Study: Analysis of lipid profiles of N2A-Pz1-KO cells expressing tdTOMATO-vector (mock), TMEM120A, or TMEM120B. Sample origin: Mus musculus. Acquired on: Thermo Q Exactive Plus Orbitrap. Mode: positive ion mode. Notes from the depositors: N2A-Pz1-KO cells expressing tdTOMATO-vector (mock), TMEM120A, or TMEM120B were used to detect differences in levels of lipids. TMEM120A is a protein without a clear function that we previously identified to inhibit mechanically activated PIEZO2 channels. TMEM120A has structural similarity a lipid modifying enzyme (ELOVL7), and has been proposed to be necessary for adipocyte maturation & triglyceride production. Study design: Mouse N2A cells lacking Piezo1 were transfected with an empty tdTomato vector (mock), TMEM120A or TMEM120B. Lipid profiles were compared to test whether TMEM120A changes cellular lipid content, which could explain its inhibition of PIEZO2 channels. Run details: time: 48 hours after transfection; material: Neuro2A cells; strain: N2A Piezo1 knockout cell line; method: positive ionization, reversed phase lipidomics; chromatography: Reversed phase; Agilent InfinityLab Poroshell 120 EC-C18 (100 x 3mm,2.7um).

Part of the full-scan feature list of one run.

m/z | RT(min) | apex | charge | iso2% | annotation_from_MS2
327.2292 | 11.05 | 2.8e6 | 1 | - |
577.1707 | 11.06 | 1.2e7 | 1 | 5 |
552.4021 | 11.16 | 2.5e6 | 1 | - | LPC 20:0, C28H58NO7P [M+H]+
317.3047 | 11.19 | 2.1e7 | 1 | 2 |
334.3312 | 11.19 | 1.4e7 | 1 | 2 |
339.2866 | 11.20 | 2.7e7 | 1 | 2 |
724.5116 | 11.21 | 3.0e6 | 1 | 9 |
284.2944 | 11.24 | 1.4e7 | 1 | 2 |
348.2892 | 11.27 | 4.5e6 | 1 | 3 |
306.2763 | 11.37 | 2.9e6 | 1 | - |
360.3467 | 11.38 | 8.5e6 | 1 | 2 |
365.3022 | 11.38 | 8.0e6 | 1 | 2 |
343.3203 | 11.38 | 6.1e6 | 1 | 3 |
298.3101 | 11.40 | 2.0e6 | 1 | - | C19H40NO+
310.3100 | 11.41 | 2.4e6 | 1 | - |
537.3743 | 11.42 | 1.9e6 | 1 | - |
359.3152 | 11.45 | 5.8e6 | 1 | 3 |
536.3708 | 11.47 | 6.4e6 | - | - | LPE 22:1, C27H54NO7P [M+H]+
381.2971 | 11.47 | 6.0e6 | 1 | 2 |
376.3418 | 11.47 | 5.7e6 | 1 | 3 |
432.3317 | 11.48 | 6.9e6 | 1 | 3 |
357.3472 | 11.55 | 1.9e6 | 1 | - |
441.3545 | 11.68 | 1.7e7 | 1 | 4 |
436.3993 | 11.68 | 1.6e7 | 1 | 4 |
419.3726 | 11.68 | 9.9e6 | 1 | 3 |
464.4305 | 11.68 | 2.1e6 | 1 | - |
478.3887 | 11.76 | 1.1e7 | 1 | 6 | C29H52NO4+
413.2658 | 11.76 | 3.1e6 | 1 | 4 |
436.3419 | 11.76 | 2.6e6 | 1 | 5 |
391.2838 | 11.77 | 2.1e7 | 1 | 3 |
492.4043 | 11.77 | 7.5e6 | 1 | 6 |
736.5115 | 11.80 | 1.2e7 | 1 | 11 |
371.3152 | 11.83 | 1.5e7 | 1 | 3 | Di(2-ethylhexyl) adipate, C22H42O4 [M+H]+
472.4357 | 11.83 | 3.9e6 | 1 | 6 |
416.3730 | 11.83 | 2.5e6 | 1 | 4 | C24H50NO4+
388.3417 | 11.84 | 4.7e6 | 1 | - | C22H42O4 [M+NH4]+
325.3097 | 11.84 | 3.2e6 | 1 | - |
393.2968 | 11.84 | 3.2e6 | 1 | 3 |
312.3256 | 11.84 | 2.8e6 | 1 | 2 | C20H42NO+
458.4199 | 11.86 | 6.3e6 | 1 | 5 |
